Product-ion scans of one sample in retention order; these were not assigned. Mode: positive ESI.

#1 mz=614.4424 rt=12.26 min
145.105  0.03; 372.177  0.08; 390.189  0.16; 390.244  0.18
391.188  0.07; 502.312  0.15; 503.317  0.05; 504.330  0.05
611.550  0.04; 614.438  1.00

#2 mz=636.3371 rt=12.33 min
250.249  0.12; 502.214  0.12; 514.263  0.15; 531.263  0.44
532.265  0.20; 618.324  0.14; 619.319  0.12; 633.429  0.16
633.476  0.20; 636.333  1.00

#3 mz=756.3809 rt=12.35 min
523.296  0.12; 565.279  0.53; 566.284  0.17; 567.282  0.09
589.485  0.09; 635.279  0.18; 652.367  0.15; 653.370  0.10
712.386  0.14; 756.375  1.00

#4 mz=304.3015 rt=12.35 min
212.235  0.20; 304.301  1.00

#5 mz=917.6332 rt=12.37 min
351.109  0.23; 579.255  0.10; 607.250  0.14; 639.278  0.12
858.620  0.15; 914.605  0.17; 914.669  0.14; 915.610  0.11
915.672  0.12; 917.631  1.00

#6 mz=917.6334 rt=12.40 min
305.104  0.11; 333.097  0.12; 351.107  0.18; 579.257  0.30
639.282  0.14; 857.606  0.12; 914.600  0.11; 914.656  0.15
915.670  0.14; 917.628  1.00

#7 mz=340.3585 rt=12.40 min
102.089  0.05; 183.089  0.11; 256.263  0.05; 270.281  0.06
338.342  0.12; 340.358  1.00

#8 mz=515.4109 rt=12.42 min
193.120  0.80; 193.159  0.05; 194.121  0.16; 237.111  0.35
238.113  0.07; 367.816  0.06; 445.303  0.06; 483.398  0.05
513.453  0.12; 515.407  1.00

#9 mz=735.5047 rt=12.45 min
162.110  0.11; 390.244  0.09; 409.245  0.09; 446.290  0.10
495.288  0.14; 509.302  0.15; 732.568  0.11; 733.355  0.13
733.476  0.20; 735.500  1.00

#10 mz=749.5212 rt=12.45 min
181.106  0.09; 189.172  0.09; 208.072  0.11; 295.125  0.08
399.289  0.08; 575.318  0.08; 681.384  0.13; 746.602  0.11
747.495  0.22; 749.516  1.00

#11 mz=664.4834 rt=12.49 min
278.139  0.22; 380.211  0.16; 396.240  0.14; 441.229  0.13
552.355  0.24; 553.355  0.14; 661.463  0.18; 662.446  0.28
662.492  0.34; 664.477  1.00

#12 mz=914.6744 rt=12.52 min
305.103  0.52; 333.096  0.48; 351.107  0.78; 352.111  0.48
565.242  0.69; 579.259  0.80; 639.279  0.61; 857.607  1.00
912.649  0.79; 914.662  0.66

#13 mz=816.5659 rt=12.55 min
305.101  0.48; 323.116  0.62; 344.142  0.18; 379.177  0.19
587.357  0.18; 647.376  0.24; 759.497  0.37; 813.555  0.57
814.549  0.36; 816.560  1.00

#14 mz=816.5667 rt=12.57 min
259.100  0.23; 277.105  0.32; 305.099  0.28; 323.115  0.50
333.170  0.23; 647.381  0.24; 760.509  0.22; 813.555  0.45
814.566  0.36; 816.556  1.00

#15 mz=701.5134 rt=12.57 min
306.136  0.10; 376.172  0.10; 431.262  0.12; 459.316  0.13
460.311  0.15; 488.306  0.10; 589.388  0.25; 670.508  0.10
699.611  0.13; 701.507  1.00

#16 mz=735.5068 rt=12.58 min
325.275  0.04; 467.258  0.11; 509.308  0.14; 510.312  0.06
511.309  0.04; 559.269  0.12; 619.289  0.07; 733.483  0.07
733.548  0.05; 735.501  1.00

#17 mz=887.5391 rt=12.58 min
429.373  0.15; 459.213  0.09; 559.267  0.50; 560.269  0.42
561.272  0.10; 587.259  0.14; 633.306  0.46; 634.312  0.21
885.592  0.12; 887.528  1.00

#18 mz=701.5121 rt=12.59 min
311.287  0.10; 375.187  0.09; 376.222  0.11; 459.313  0.15
460.310  0.12; 477.261  0.08; 589.383  0.15; 699.344  0.12
699.525  0.09; 701.507  1.00

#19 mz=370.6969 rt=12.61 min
105.070  0.78; 122.096  0.38; 236.114  0.29; 237.121  0.57
243.120  1.00; 245.117  0.54; 266.124  0.23; 273.131  0.30
280.139  0.66; 370.694  0.42

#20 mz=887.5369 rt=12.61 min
559.272  0.48; 560.272  0.15; 581.311  0.08; 587.264  0.20
588.274  0.08; 633.305  0.40; 634.308  0.22; 635.312  0.08
883.717  0.06; 887.531  1.00

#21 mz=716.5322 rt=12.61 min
183.117  0.08; 358.224  0.16; 372.236  0.45; 373.234  0.17
390.245  1.00; 391.247  0.18; 392.251  0.09; 714.518  0.08
714.583  0.10; 716.525  0.57

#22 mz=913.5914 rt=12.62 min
146.123  0.13; 351.104  0.34; 521.255  0.15; 565.240  0.16
579.263  0.21; 591.259  0.24; 607.257  0.26; 657.341  0.16
885.550  0.15; 913.585  1.00

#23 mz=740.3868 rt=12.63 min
559.273  0.78; 560.275  0.31; 561.277  0.06; 587.266  0.15
588.268  0.05; 619.294  1.00; 620.295  0.47; 621.297  0.09

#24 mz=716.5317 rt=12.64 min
140.050  0.22; 171.117  0.14; 335.220  0.19; 340.210  0.16
358.219  0.16; 372.231  0.35; 390.248  1.00; 391.249  0.34
698.513  0.14; 716.522  0.58

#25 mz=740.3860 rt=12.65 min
559.272  0.85; 560.276  0.27; 561.278  0.06; 587.267  0.14
588.270  0.04; 619.293  1.00; 620.296  0.35; 621.299  0.09

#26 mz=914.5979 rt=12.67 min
351.105  0.16; 352.109  0.11; 360.185  0.10; 418.191  0.12
552.270  0.11; 579.254  0.13; 591.269  0.11; 857.603  0.13
912.656  0.13; 914.596  1.00

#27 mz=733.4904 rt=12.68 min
207.102  0.08; 261.080  0.13; 279.086  0.21; 297.099  0.08
561.342  0.11; 621.359  0.12; 673.464  0.18; 674.470  0.07
731.521  0.09; 733.487  1.00

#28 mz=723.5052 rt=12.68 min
200.093  0.04; 279.089  0.05; 311.262  0.04; 469.276  0.07
470.276  0.05; 495.293  0.21; 496.292  0.06; 667.535  0.04
721.485  0.04; 723.502  1.00

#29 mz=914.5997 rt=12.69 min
351.110  0.16; 378.186  0.27; 565.234  0.18; 591.256  0.27
592.260  0.19; 607.249  0.18; 639.292  0.24; 857.603  0.31
911.648  0.24; 914.597  1.00

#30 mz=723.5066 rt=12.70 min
246.150  0.02; 285.241  0.05; 311.259  0.06; 469.275  0.13
470.282  0.05; 495.294  0.24; 496.299  0.07; 497.296  0.03
666.533  0.03; 723.503  1.00

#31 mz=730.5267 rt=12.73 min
233.081  0.33; 239.093  0.31; 261.075  0.34; 279.084  1.00
311.261  0.92; 449.210  0.40; 561.341  0.40; 673.464  0.45
728.511  0.29; 730.521  0.74

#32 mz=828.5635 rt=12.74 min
334.166  0.27; 531.237  0.30; 546.304  0.11; 559.232  0.21
605.277  0.47; 606.275  0.18; 656.409  0.11; 768.533  0.13
770.554  0.17; 828.558  1.00

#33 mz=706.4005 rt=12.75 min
459.221  0.07; 473.232  0.05; 559.270  0.69; 560.274  0.29
561.278  0.07; 587.267  0.18; 588.266  0.05; 619.292  1.00
620.296  0.38; 621.297  0.11

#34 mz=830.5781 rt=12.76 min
295.119  0.16; 515.231  0.13; 531.240  0.16; 605.278  0.12
658.438  0.12; 719.460  0.13; 769.543  0.12; 771.559  0.16
828.561  1.00; 830.571  0.84

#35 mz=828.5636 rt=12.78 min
306.168  0.18; 311.259  0.17; 316.151  0.14; 328.154  0.15
334.165  0.19; 605.272  0.16; 719.468  0.17; 768.532  0.15
825.430  0.18; 828.558  1.00

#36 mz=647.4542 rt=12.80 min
229.071  0.03; 262.254  0.06; 286.146  0.03; 372.233  0.05
390.243  0.14; 423.199  0.07; 535.324  0.10; 536.326  0.04
645.478  0.03; 647.449  1.00

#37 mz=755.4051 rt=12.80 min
559.270  0.67; 560.272  0.30; 561.277  0.08; 587.263  0.15
588.268  0.07; 633.306  1.00; 634.310  0.46; 635.312  0.09

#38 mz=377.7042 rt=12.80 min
105.070  0.62; 122.095  0.40; 236.111  0.31; 237.120  0.72
243.121  0.64; 245.118  0.63; 266.122  0.45; 280.138  0.71
375.255  0.56; 377.702  1.00

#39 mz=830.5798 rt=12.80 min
249.114  0.11; 295.118  0.18; 306.170  0.08; 334.164  0.12
352.177  0.09; 658.422  0.10; 768.542  0.11; 769.544  0.08
828.555  0.74; 830.572  1.00

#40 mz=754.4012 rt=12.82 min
559.271  0.68; 560.276  0.28; 561.280  0.10; 587.263  0.18
633.309  1.00; 634.310  0.43; 635.311  0.12; 750.523  0.07
751.522  0.07

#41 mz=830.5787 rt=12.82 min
249.111  0.11; 295.118  0.14; 306.168  0.13; 334.163  0.14
658.438  0.12; 719.474  0.11; 768.540  0.09; 770.552  0.09
828.559  0.54; 830.571  1.00

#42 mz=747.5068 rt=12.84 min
205.086  0.21; 251.092  0.55; 252.093  0.10; 269.102  0.12
495.290  0.23; 575.353  0.11; 687.475  0.16; 744.536  0.28
745.537  0.19; 747.502  1.00

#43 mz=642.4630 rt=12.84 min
213.077  0.41; 309.129  0.41; 338.196  0.36; 370.221  0.83
383.205  0.36; 388.230  0.70; 390.243  0.89; 535.321  0.81
624.441  1.00; 642.461  0.36

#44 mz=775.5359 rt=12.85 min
146.118  0.23; 169.168  0.09; 307.148  0.09; 477.852  0.09
533.276  0.09; 663.408  0.13; 664.410  0.10; 773.517  0.11
773.590  0.09; 775.531  1.00

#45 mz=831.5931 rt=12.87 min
295.116  0.12; 334.164  0.19; 658.429  0.06; 719.467  0.08
720.473  0.07; 770.551  0.10; 771.555  0.06; 828.559  0.12
829.558  0.09; 831.587  1.00

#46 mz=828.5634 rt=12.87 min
288.159  0.36; 334.168  0.67; 659.439  0.34; 719.468  0.44
720.478  0.41; 770.552  0.77; 771.566  0.47; 825.594  0.52
826.586  0.51; 828.557  1.00

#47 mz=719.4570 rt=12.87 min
390.244  0.15; 499.240  0.18; 511.268  0.43; 512.271  0.18
559.267  0.63; 560.269  0.27; 633.305  1.00; 634.313  0.37
635.314  0.16; 719.452  0.59

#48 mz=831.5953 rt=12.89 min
277.107  0.10; 295.119  0.09; 334.164  0.10; 719.466  0.14
720.472  0.07; 770.549  0.07; 771.557  0.09; 828.559  0.06
829.556  0.12; 831.591  1.00

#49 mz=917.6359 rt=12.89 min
305.100  0.08; 333.094  0.08; 351.109  0.22; 361.189  0.10
379.190  0.08; 563.267  0.12; 856.592  0.08; 914.646  0.20
915.601  0.35; 917.631  1.00

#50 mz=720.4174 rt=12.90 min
473.231  0.09; 499.242  0.08; 511.272  0.27; 559.269  0.44
560.269  0.33; 561.276  0.17; 587.264  0.13; 633.307  1.00
634.308  0.31; 635.310  0.18

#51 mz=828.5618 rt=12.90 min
277.107  0.62; 332.157  0.29; 334.163  1.00; 658.426  0.26
719.469  0.70; 720.473  0.41; 770.555  0.40; 771.547  0.46
825.590  0.46; 828.560  0.96

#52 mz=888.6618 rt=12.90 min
559.268  1.00; 560.274  0.51; 587.266  0.19; 610.246  0.11
611.261  0.12; 633.311  0.78; 634.309  0.24; 636.289  0.14
775.529  0.12; 888.660  0.62

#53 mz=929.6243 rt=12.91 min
323.109  0.20; 326.173  0.32; 344.183  0.21; 354.167  0.17
372.177  0.26; 390.191  0.17; 868.588  0.21; 926.671  0.52
927.671  0.33; 929.615  1.00

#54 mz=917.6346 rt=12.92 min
247.095  0.16; 305.103  0.27; 311.109  0.26; 351.107  0.51
531.239  0.15; 578.279  0.18; 591.261  0.33; 914.665  0.49
915.616  0.44; 917.625  1.00

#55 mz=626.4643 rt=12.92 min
211.060  0.10; 225.166  0.15; 340.211  0.09; 340.359  0.10
372.234  1.00; 373.235  0.25; 374.239  0.20; 623.474  0.09
624.624  0.09; 626.472  0.21

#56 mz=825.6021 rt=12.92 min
261.078  0.24; 269.096  0.22; 334.163  0.28; 477.315  0.37
486.349  0.50; 719.474  0.29; 770.554  0.25; 823.554  0.21
823.631  0.22; 825.590  1.00

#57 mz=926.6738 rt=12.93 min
298.173  0.19; 344.184  0.24; 372.183  0.18; 390.192  0.26
408.199  0.15; 868.593  0.22; 869.608  0.32; 923.003  0.17
923.664  0.20; 926.669  1.00

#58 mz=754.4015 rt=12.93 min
459.217  0.05; 559.270  0.93; 560.274  0.34; 561.277  0.09
587.265  0.20; 588.266  0.07; 633.306  1.00; 634.311  0.44
635.316  0.12; 750.527  0.08

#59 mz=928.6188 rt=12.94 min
323.111  0.08; 326.171  0.16; 354.171  0.08; 372.180  0.12
390.190  0.19; 696.450  0.07; 868.590  0.10; 869.598  0.13
926.668  0.41; 928.611  1.00

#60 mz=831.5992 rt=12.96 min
277.108  0.04; 288.159  0.03; 295.117  0.07; 334.164  0.04
607.348  0.05; 719.470  0.18; 720.472  0.11; 828.554  0.06
829.592  0.10; 831.594  1.00

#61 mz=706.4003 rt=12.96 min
459.215  0.06; 473.233  0.06; 559.271  0.62; 560.273  0.32
561.274  0.10; 587.264  0.15; 588.268  0.13; 619.293  1.00
620.295  0.51; 621.298  0.13

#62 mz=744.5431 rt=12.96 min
251.091  0.44; 262.146  0.09; 269.101  0.22; 308.150  0.11
572.388  0.11; 632.418  0.09; 684.519  0.11; 687.488  0.12
742.522  0.15; 744.537  1.00

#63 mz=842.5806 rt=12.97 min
318.171  0.08; 346.165  0.25; 503.243  0.36; 521.255  0.09
565.244  0.46; 566.249  0.22; 670.425  0.13; 782.551  0.09
783.553  0.08; 842.576  1.00

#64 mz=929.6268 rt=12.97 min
323.115  0.42; 390.193  0.29; 868.591  0.16; 868.653  0.16
869.606  0.19; 871.618  0.14; 926.670  0.48; 927.394  0.16
927.674  0.42; 929.630  1.00

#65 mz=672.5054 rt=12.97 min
135.120  0.07; 140.054  0.10; 161.137  0.07; 225.166  0.07
358.221  0.13; 372.237  0.09; 390.246  1.00; 391.250  0.22
670.483  0.07; 672.502  0.06

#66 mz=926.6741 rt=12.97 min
323.114  0.41; 327.186  0.23; 363.167  0.22; 372.182  0.30
390.190  0.28; 611.120  0.37; 868.593  0.39; 869.615  0.32
922.005  0.24; 926.668  1.00

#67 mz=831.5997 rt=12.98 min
259.096  0.04; 267.085  0.05; 277.110  0.08; 285.094  0.07
295.120  0.05; 607.346  0.05; 719.471  0.16; 720.474  0.05
829.584  0.11; 831.596  1.00

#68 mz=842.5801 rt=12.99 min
300.162  0.12; 318.172  0.16; 346.165  0.29; 364.177  0.10
503.244  0.22; 504.243  0.10; 565.247  0.27; 566.244  0.13
782.554  0.14; 842.576  1.00

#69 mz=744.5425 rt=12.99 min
205.085  0.13; 233.079  0.09; 251.091  0.61; 269.101  0.12
308.150  0.08; 632.416  0.13; 684.519  0.10; 685.513  0.09
742.523  0.13; 744.539  1.00

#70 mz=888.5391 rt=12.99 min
559.271  1.00; 560.274  0.40; 561.286  0.25; 566.291  0.13
587.261  0.40; 633.308  0.51; 634.309  0.40; 775.532  0.12
886.678  0.12; 888.535  0.93

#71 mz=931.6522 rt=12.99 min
287.093  0.12; 305.100  0.08; 323.110  0.25; 501.313  0.09
869.608  0.18; 871.631  0.23; 928.614  0.52; 928.678  0.65
929.635  0.63; 931.647  1.00

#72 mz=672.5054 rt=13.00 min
97.011  0.06; 222.096  0.05; 358.217  0.15; 372.234  0.18
373.233  0.06; 390.246  1.00; 391.249  0.21; 392.239  0.04
670.561  0.04; 672.497  0.04

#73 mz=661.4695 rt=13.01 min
207.065  0.04; 225.076  0.20; 377.194  0.05; 437.215  0.05
489.319  0.04; 549.339  0.19; 550.341  0.06; 601.445  0.05
658.503  0.03; 661.466  1.00

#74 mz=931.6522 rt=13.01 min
259.099  0.10; 305.103  0.16; 323.112  0.20; 869.626  0.10
871.632  0.14; 927.671  0.16; 928.620  0.33; 928.690  0.35
929.666  0.40; 931.648  1.00

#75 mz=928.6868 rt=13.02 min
118.126  0.14; 259.095  0.16; 323.112  0.75; 868.588  0.14
869.612  0.20; 870.622  0.18; 871.622  0.28; 925.563  0.16
926.672  0.59; 928.682  1.00

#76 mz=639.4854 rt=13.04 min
151.075  0.22; 179.074  0.15; 207.067  0.25; 225.077  1.00
226.079  0.18; 243.087  0.47; 355.214  0.21; 356.210  0.22
388.233  0.59; 467.338  0.17

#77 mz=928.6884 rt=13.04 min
259.095  0.27; 305.102  0.45; 323.112  0.35; 324.112  0.24
661.463  0.18; 759.509  0.13; 871.632  0.21; 872.635  0.15
926.669  0.70; 928.686  1.00

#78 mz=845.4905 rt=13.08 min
503.244  0.27; 504.245  0.14; 531.237  0.25; 559.232  0.29
565.247  0.27; 591.260  0.44; 592.262  0.23; 842.576  0.38
843.581  0.30; 845.484  1.00

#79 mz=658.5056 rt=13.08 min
161.060  0.10; 179.070  0.14; 207.065  0.34; 225.076  0.69
377.193  0.14; 489.319  0.27; 546.375  0.16; 549.338  0.13
601.443  0.24; 658.503  1.00

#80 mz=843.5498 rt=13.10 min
503.245  0.94; 504.246  0.42; 521.258  0.26; 531.241  0.16
559.234  0.26; 565.245  0.91; 566.246  0.35; 591.260  0.54
783.588  0.15; 843.546  1.00

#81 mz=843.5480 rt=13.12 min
503.244  0.77; 504.248  0.25; 505.251  0.07; 521.254  0.25
522.260  0.06; 565.246  1.00; 566.248  0.35; 567.251  0.10
783.576  0.05; 843.546  0.73

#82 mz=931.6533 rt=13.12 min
259.097  0.10; 305.101  0.12; 323.112  0.25; 324.122  0.07
362.159  0.07; 565.282  0.06; 871.623  0.11; 928.685  0.49
929.686  0.34; 931.647  1.00

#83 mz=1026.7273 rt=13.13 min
217.098  0.08; 336.154  0.09; 344.181  0.10; 382.153  0.10
418.187  0.17; 419.190  0.13; 536.216  0.09; 966.704  0.16
1024.761  0.09; 1026.724  1.00

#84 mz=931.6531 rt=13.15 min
259.095  0.06; 305.102  0.14; 323.113  0.30; 324.116  0.09
759.495  0.09; 871.625  0.11; 872.632  0.06; 928.684  0.32
929.688  0.24; 931.648  1.00

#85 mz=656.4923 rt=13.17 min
225.077  0.57; 292.137  0.18; 434.250  0.31; 467.338  0.28
544.358  0.23; 546.373  0.39; 653.464  0.19; 654.431  0.21
654.586  0.20; 656.483  1.00

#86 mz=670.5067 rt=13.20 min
166.074  0.05; 372.238  0.06; 390.246  0.34; 391.250  0.10
446.253  0.10; 447.262  0.10; 558.377  0.22; 559.383  0.13
560.379  0.08; 670.500  1.00

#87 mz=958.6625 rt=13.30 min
303.119  0.11; 349.130  0.22; 367.128  0.15; 388.169  0.15
847.583  0.10; 898.628  0.16; 901.606  0.12; 955.702  0.11
956.646  0.20; 958.656  1.00

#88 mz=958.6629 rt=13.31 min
321.128  0.12; 349.127  0.28; 350.130  0.13; 367.145  0.13
388.171  0.14; 406.184  0.15; 847.537  0.12; 901.594  0.15
956.639  0.20; 958.660  1.00

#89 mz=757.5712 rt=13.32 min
118.125  0.14; 277.176  0.10; 359.032  0.09; 432.239  0.13
515.379  0.13; 645.445  0.19; 754.527  0.09; 755.555  0.11
755.647  0.12; 757.566  1.00

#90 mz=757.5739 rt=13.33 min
301.107  0.07; 404.251  0.08; 433.241  0.12; 515.384  0.09
544.354  0.06; 645.443  0.24; 646.444  0.09; 753.536  0.07
755.615  0.06; 757.567  1.00

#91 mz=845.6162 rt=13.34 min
233.080  0.09; 279.086  0.14; 503.240  0.13; 559.226  0.09
566.240  0.14; 591.260  0.10; 733.483  0.12; 734.504  0.14
843.609  0.36; 845.613  1.00

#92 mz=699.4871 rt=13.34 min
232.076  0.12; 402.418  0.08; 404.223  0.12; 527.408  0.15
595.307  0.10; 613.446  0.40; 614.434  0.11; 696.357  0.10
697.351  0.19; 699.480  1.00

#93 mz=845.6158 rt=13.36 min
279.084  0.12; 305.158  0.06; 567.297  0.07; 604.455  0.06
673.468  0.06; 733.483  0.13; 842.652  0.15; 843.538  0.07
843.614  0.25; 845.610  1.00

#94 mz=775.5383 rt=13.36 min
243.174  0.05; 339.147  0.06; 551.268  0.06; 663.404  0.17
664.403  0.06; 665.417  0.07; 707.519  0.06; 772.086  0.05
773.601  0.06; 775.533  1.00

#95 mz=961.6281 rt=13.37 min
303.120  0.10; 331.117  0.11; 349.128  0.30; 350.127  0.09
406.185  0.10; 789.488  0.10; 957.648  0.11; 958.656  0.77
959.670  0.53; 961.617  1.00

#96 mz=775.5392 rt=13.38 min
221.084  0.06; 267.086  0.10; 311.256  0.06; 495.296  0.05
589.334  0.08; 663.405  0.14; 664.411  0.09; 773.562  0.06
773.660  0.06; 775.534  1.00

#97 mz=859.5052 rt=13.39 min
531.241  0.25; 532.245  0.12; 559.235  0.27; 560.237  0.15
605.275  0.30; 606.279  0.12; 751.526  0.08; 752.535  0.07
857.637  0.07; 859.498  1.00

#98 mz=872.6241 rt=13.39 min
287.089  0.11; 323.114  0.19; 592.260  0.13; 593.277  0.16
594.285  0.10; 700.478  0.13; 815.595  0.11; 869.520  0.10
870.613  0.20; 872.623  1.00

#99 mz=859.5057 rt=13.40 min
515.243  0.11; 531.241  0.37; 532.238  0.16; 559.233  0.29
560.236  0.15; 605.275  0.56; 606.278  0.17; 623.278  0.12
751.532  0.13; 859.498  1.00

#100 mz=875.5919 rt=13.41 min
305.101  0.25; 323.113  0.56; 421.213  0.15; 567.284  0.16
593.269  0.16; 816.563  0.18; 871.604  0.14; 872.624  0.67
873.624  0.41; 875.588  1.00

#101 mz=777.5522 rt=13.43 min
221.078  0.09; 267.085  0.15; 268.093  0.09; 285.098  0.10
495.289  0.10; 606.394  0.09; 663.409  0.21; 665.420  0.13
775.534  0.66; 777.551  1.00

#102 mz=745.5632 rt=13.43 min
495.295  0.11; 511.270  0.19; 512.277  0.12; 521.308  0.11
549.481  0.13; 550.499  0.08; 633.438  0.14; 634.435  0.14
743.622  0.11; 745.559  1.00

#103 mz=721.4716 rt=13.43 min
257.065  0.16; 390.252  0.10; 392.287  0.11; 436.267  0.17
452.299  0.14; 510.258  0.10; 511.271  0.94; 512.273  0.51
719.492  0.14; 721.466  1.00

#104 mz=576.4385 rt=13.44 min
297.318  0.20; 427.319  0.26; 455.345  0.29; 463.300  0.33
464.315  0.19; 530.394  0.20; 573.402  0.25; 574.393  0.23
574.438  0.20; 576.438  1.00

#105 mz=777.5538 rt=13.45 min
223.098  0.10; 249.073  0.22; 265.072  0.18; 267.089  0.32
391.280  0.11; 663.413  0.15; 664.413  0.12; 665.433  0.12
775.535  1.00; 777.549  0.95

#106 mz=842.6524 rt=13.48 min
207.101  0.39; 235.098  0.22; 279.086  0.95; 297.097  0.21
561.337  0.20; 673.470  0.27; 733.486  0.54; 785.588  0.38
786.596  0.26; 842.648  1.00

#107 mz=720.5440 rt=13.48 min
239.053  0.14; 324.152  0.14; 493.244  0.15; 496.290  0.13
511.270  0.20; 608.414  0.26; 609.422  0.14; 717.498  0.12
717.567  0.14; 720.540  1.00

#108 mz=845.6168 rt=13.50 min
207.101  0.05; 279.087  0.13; 297.097  0.10; 673.463  0.05
733.483  0.08; 785.592  0.08; 786.589  0.06; 842.646  0.09
843.645  0.08; 845.611  1.00

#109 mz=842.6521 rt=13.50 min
207.099  0.18; 235.096  0.30; 279.087  0.60; 297.097  0.34
673.463  0.35; 733.487  0.44; 734.492  0.16; 785.590  0.59
786.591  0.27; 842.647  1.00

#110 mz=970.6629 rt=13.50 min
122.099  0.15; 146.117  0.49; 326.174  0.10; 354.173  0.15
373.180  0.13; 400.174  0.10; 418.185  0.18; 910.647  0.21
912.641  0.11; 970.663  1.00

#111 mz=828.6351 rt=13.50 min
179.102  0.09; 194.127  0.10; 207.133  0.12; 240.168  0.09
391.280  0.51; 547.268  0.16; 564.281  0.10; 575.425  0.10
576.423  0.12; 828.630  1.00

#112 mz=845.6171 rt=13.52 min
235.096  0.05; 279.087  0.24; 297.098  0.08; 673.465  0.09
733.485  0.09; 785.590  0.12; 786.594  0.08; 842.647  0.07
843.648  0.07; 845.611  1.00

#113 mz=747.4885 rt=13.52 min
421.233  0.04; 438.234  0.05; 493.266  0.06; 511.270  0.96
512.273  0.42; 513.274  0.07; 521.303  0.05; 633.436  0.10
745.559  0.30; 747.484  1.00

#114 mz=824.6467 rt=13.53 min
207.131  0.25; 235.096  0.36; 279.087  0.58; 297.096  0.42
298.095  0.18; 391.283  1.00; 392.282  0.19; 522.347  0.21
575.424  0.22; 821.586  0.18

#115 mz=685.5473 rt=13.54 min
221.042  0.30; 335.112  0.26; 374.212  0.26; 388.233  0.58
419.388  0.34; 425.250  0.29; 465.253  0.40; 577.371  0.35
651.509  0.25; 685.538  1.00

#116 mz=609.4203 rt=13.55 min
278.117  0.07; 325.220  0.06; 342.127  0.07; 441.233  0.07
487.206  0.07; 559.228  0.11; 605.568  0.08; 606.442  0.07
607.496  0.08; 609.414  1.00

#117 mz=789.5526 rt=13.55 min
161.091  0.06; 279.083  0.07; 354.240  0.08; 617.386  0.06
674.453  0.07; 677.423  0.12; 678.431  0.11; 786.585  0.18
787.590  0.14; 789.550  1.00

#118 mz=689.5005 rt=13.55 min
403.249  0.10; 419.387  0.12; 465.241  0.18; 521.320  0.08
577.369  0.39; 578.371  0.10; 579.385  0.12; 686.554  0.09
687.510  0.22; 689.496  1.00

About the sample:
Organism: Cyanobacteria
Acquired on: maXis
Preparation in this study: Crude extracts of field-collected cyanobacteria analysed by LC-MS/MS on a Bruker maXis instrument.
Study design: A crude extract library of field-collected marine cyanobacteria from Panama and the Red Sea, profiled by LC-MS/MS for natural product discovery. Each run is a different field collection, with no designed comparison between groups.
Material: field-collected marine cyanobacteria crude extract
Method: maXis LC-MS/MS
Title: Marine Cyanobacteria of Panamanian and Red Sea Origin
MassIVE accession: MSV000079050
